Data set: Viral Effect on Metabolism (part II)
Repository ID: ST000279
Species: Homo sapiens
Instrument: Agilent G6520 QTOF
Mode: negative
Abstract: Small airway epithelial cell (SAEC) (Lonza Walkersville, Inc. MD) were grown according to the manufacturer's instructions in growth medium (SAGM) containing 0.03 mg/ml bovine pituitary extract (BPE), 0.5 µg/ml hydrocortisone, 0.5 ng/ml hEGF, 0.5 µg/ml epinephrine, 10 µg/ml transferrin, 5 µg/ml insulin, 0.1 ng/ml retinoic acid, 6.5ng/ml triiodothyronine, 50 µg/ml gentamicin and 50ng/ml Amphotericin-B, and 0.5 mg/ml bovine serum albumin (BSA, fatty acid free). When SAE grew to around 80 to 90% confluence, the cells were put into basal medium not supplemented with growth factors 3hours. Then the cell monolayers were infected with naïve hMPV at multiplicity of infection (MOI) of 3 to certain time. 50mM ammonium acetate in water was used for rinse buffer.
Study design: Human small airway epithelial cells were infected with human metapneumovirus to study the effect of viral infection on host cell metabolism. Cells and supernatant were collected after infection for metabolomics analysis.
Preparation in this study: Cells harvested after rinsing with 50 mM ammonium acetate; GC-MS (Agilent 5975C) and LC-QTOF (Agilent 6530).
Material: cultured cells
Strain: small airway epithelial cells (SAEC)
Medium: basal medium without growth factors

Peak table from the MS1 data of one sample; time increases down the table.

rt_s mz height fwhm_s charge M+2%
640 463.002 1.3e3 12 - -
640 421.012 1.3e3 14 - -
640 416.270 1.2e3 11 - -
640 590.065 1.2e3 7 - -
640 171.028 1.1e3 13 - -
640 788.903 1.1e3 8 - -
641 262.949 1.7e3 8 - -
641 605.998 1.2e3 37 - -
642 660.949 2.0e3 19 - -
642 682.929 2.0e3 15 - -
642 578.027 1.7e3 15 - -
642 329.988 1.4e3 9 - -
642 211.059 1.4e3 23 - -
642 328.896 1.3e3 50 - -
642 525.009 1.2e3 15 - -
642 315.043 1.1e3 30 - -
643 177.037 3.5e3 46 - -
643 516.952 2.0e3 28 - -
643 301.054 2.0e3 7 - -
643 247.984 1.7e3 43 - -
643 277.028 1.5e3 9 - -
643 644.006 1.5e3 11 - -
643 444.975 1.2e3 22 - -
643 478.173 1.1e3 9 - -
644 427.014 2.6e3 31 - -
644 314.023 2.5e3 20 - -
644 195.084 2.0e3 47 - -
644 262.946 1.6e3 4 - -
644 304.935 1.5e3 39 - -
644 255.027 1.3e3 11 - -
644 528.960 1.3e3 19 - -
644 480.968 1.2e3 18 - -
644 246.001 1.2e3 19 - -
644 340.988 1.1e3 9 - -
645 492.989 2.9e3 28 - -
645 474.942 2.1e3 21 - -
645 532.973 2.1e3 26 - -
645 271.084 2.0e3 82 - -
645 401.936 1.9e3 17 - -
645 337.984 1.8e3 17 - -
